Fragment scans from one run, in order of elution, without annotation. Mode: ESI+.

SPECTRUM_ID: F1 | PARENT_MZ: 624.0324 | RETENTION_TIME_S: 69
Product m/z | RA
477.9885 | 5
540.0048 | 11
558.0143 | 4
622.0289 | 100
//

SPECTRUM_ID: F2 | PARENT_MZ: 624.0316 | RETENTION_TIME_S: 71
Product m/z | RA
477.9871 | 5
540.0045 | 12
558.0139 | 4
622.0288 | 100
//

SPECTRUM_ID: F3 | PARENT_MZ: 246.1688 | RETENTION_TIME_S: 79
Product m/z | RA
114.0885 | 11
118.0635 | 50
121.0807 | 10
122.0757 | 11
143.0769 | 16
144.0793 | 42
146.0592 | 100
160.0761 | 16
188.0679 | 26
246.1679 | 19
//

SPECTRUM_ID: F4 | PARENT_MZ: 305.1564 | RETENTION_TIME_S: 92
Product m/z | RA
60.9558 | 10
110.0705 | 9
120.0825 | 7
129.1016 | 11
214.1602 | 7
222.1160 | 7
226.9591 | 7
257.0763 | 7
263.0513 | 6
305.1562 | 100
//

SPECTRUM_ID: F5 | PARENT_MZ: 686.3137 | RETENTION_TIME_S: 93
Product m/z | RA
155.0776 | 18
226.1507 | 32
244.1667 | 42
301.1853 | 30
398.2379 | 100
399.2408 | 40
602.0164 | 21
622.0244 | 52
623.0379 | 27
686.3204 | 99
//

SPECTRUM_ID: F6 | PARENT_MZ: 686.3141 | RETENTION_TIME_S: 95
Product m/z | RA
115.0870 | 17
244.1657 | 34
284.1259 | 15
301.1872 | 22
398.2405 | 100
398.3056 | 14
399.2399 | 19
602.0268 | 14
622.0412 | 29
686.3159 | 36
//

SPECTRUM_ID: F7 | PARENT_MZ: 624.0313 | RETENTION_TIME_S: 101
Product m/z | RA
477.9875 | 5
540.0040 | 12
558.0142 | 5
622.0288 | 100
//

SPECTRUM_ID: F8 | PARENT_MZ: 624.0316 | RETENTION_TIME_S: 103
Product m/z | RA
393.9692 | 3
477.9879 | 5
540.0041 | 12
558.0139 | 4
622.0286 | 100
//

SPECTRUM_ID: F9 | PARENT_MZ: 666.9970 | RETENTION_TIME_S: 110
Product m/z | RA
227.8163 | 4
393.9725 | 5
477.9883 | 10
496.3955 | 4
540.0021 | 10
558.0131 | 5
602.0275 | 4
622.0256 | 100
623.0295 | 12
624.0355 | 4
//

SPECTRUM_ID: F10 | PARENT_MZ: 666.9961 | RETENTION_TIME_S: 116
Product m/z | RA
152.0549 | 6
274.1235 | 4
334.1752 | 5
477.9846 | 9
540.0005 | 18
558.0175 | 6
602.0231 | 6
622.0268 | 100
623.0278 | 23
624.1279 | 4
//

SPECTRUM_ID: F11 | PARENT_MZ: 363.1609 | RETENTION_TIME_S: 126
Product m/z | RA
202.0830 | 13
209.0336 | 17
210.9347 | 12
238.1333 | 14
270.0642 | 15
284.1324 | 18
305.1552 | 32
324.6904 | 14
327.3283 | 13
363.1599 | 100
//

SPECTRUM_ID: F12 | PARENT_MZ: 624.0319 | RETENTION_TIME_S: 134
Product m/z | RA
393.9695 | 3
477.9877 | 4
540.0045 | 12
558.0146 | 4
622.0292 | 100
//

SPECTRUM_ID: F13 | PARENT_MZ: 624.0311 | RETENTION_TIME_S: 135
Product m/z | RA
475.9913 | 3
477.9879 | 5
540.0047 | 12
558.0140 | 4
622.0286 | 100
//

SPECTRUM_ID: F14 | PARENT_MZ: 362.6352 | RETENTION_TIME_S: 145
Product m/z | RA
110.0697 | 71
120.0795 | 49
130.0847 | 45
147.1207 | 54
209.0998 | 41
210.0830 | 49
305.1560 | 100
306.1531 | 58
326.1084 | 45
330.0999 | 48
//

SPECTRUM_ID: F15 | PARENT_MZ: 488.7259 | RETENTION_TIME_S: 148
Product m/z | RA
120.0796 | 100
152.0567 | 21
255.1452 | 56
270.1064 | 17
272.1660 | 17
276.1333 | 25
288.0816 | 20
331.2142 | 16
343.2057 | 24
354.1752 | 17
//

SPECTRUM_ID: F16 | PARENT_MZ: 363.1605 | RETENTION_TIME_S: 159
Product m/z | RA
107.0585 | 6
110.0733 | 6
129.1009 | 8
147.1126 | 7
175.1163 | 8
185.0955 | 6
195.1069 | 6
226.1528 | 6
305.1543 | 60
363.1612 | 100
//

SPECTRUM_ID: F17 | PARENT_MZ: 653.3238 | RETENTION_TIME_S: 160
Product m/z | RA
112.0486 | 28
120.0792 | 35
136.0756 | 25
147.1103 | 22
152.0555 | 39
175.1195 | 22
259.1054 | 49
259.1400 | 31
360.1483 | 20
653.3204 | 100
//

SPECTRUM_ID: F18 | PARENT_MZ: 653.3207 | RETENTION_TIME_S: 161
Product m/z | RA
102.0533 | 20
110.0719 | 28
120.0790 | 25
129.1004 | 31
158.0964 | 26
167.0810 | 25
175.1165 | 20
259.1413 | 22
635.3165 | 22
653.3274 | 100
//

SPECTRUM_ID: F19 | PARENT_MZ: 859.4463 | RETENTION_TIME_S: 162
Product m/z | RA
147.1111 | 15
156.0750 | 24
283.1718 | 13
286.0984 | 18
311.1689 | 24
401.1666 | 21
500.2262 | 21
622.0282 | 24
713.3391 | 13
859.4476 | 100
//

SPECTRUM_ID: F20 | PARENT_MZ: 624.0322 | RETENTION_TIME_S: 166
Product m/z | RA
477.9873 | 4
540.0042 | 11
558.0137 | 3
622.0288 | 100
//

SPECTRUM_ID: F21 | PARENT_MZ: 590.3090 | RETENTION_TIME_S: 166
Product m/z | RA
110.0700 | 55
129.1017 | 100
141.1033 | 31
147.1128 | 61
169.0966 | 35
169.1365 | 30
203.1028 | 34
240.1304 | 35
258.1384 | 57
314.1913 | 30
//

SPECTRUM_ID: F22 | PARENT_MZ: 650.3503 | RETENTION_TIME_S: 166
Product m/z | RA
110.0702 | 32
129.1005 | 100
152.0574 | 25
155.0796 | 22
156.0776 | 20
167.0909 | 21
195.0857 | 28
199.0710 | 21
213.0917 | 23
258.1018 | 25
//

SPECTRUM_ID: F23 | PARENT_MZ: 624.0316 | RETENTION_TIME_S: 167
Product m/z | RA
393.9695 | 3
477.9872 | 6
540.0046 | 11
558.0142 | 4
622.0287 | 100
//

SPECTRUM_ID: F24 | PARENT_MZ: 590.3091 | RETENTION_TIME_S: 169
Product m/z | RA
102.0536 | 18
129.1012 | 100
183.1498 | 23
203.1003 | 28
212.1018 | 19
216.1351 | 20
230.1108 | 22
231.0988 | 25
240.1352 | 19
258.1442 | 21
//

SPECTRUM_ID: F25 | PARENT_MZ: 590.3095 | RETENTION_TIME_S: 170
Product m/z | RA
129.1013 | 100
147.1099 | 23
183.1471 | 29
187.1440 | 24
231.0972 | 24
258.1061 | 23
258.1464 | 23
313.1857 | 28
387.1847 | 23
533.2536 | 22
//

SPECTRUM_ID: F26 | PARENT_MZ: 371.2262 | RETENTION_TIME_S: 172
Product m/z | RA
110.0720 | 46
120.0831 | 23
128.1046 | 21
129.1016 | 100
130.1057 | 21
173.1271 | 78
186.1213 | 27
229.1551 | 24
307.9839 | 26
355.9620 | 21
//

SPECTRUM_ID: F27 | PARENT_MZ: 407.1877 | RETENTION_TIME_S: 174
Product m/z | RA
110.0706 | 13
120.0831 | 10
129.1006 | 19
132.0789 | 11
136.0753 | 10
147.1112 | 13
173.1260 | 8
349.1806 | 41
350.1794 | 10
407.1869 | 100
//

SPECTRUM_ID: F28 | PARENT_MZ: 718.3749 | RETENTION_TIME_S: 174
Product m/z | RA
110.0710 | 53
129.1009 | 74
169.0952 | 52
195.0749 | 48
241.0794 | 64
299.1417 | 53
342.1267 | 100
399.1826 | 52
413.1657 | 60
484.1994 | 43
//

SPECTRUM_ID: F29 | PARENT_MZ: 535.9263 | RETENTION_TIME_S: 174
Product m/z | RA
110.0708 | 55
129.0646 | 32
129.1000 | 100
130.0873 | 58
136.0705 | 31
171.1123 | 29
173.1275 | 92
175.1180 | 38
215.1402 | 29
241.0798 | 29
//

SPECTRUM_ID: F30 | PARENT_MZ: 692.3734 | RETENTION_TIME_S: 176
Product m/z | RA
130.0486 | 23
141.1014 | 29
169.0963 | 66
213.0866 | 46
240.1352 | 57
241.0804 | 25
259.0925 | 30
342.1279 | 100
360.1348 | 34
413.1653 | 51
//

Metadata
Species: Homo sapiens
Mass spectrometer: maXis
Run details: method: aqueous extract, maXis; material: gastrointestinal mucosal biopsy or stool
Project: Human dataset
Tags: Human, Gastrointestinal tract
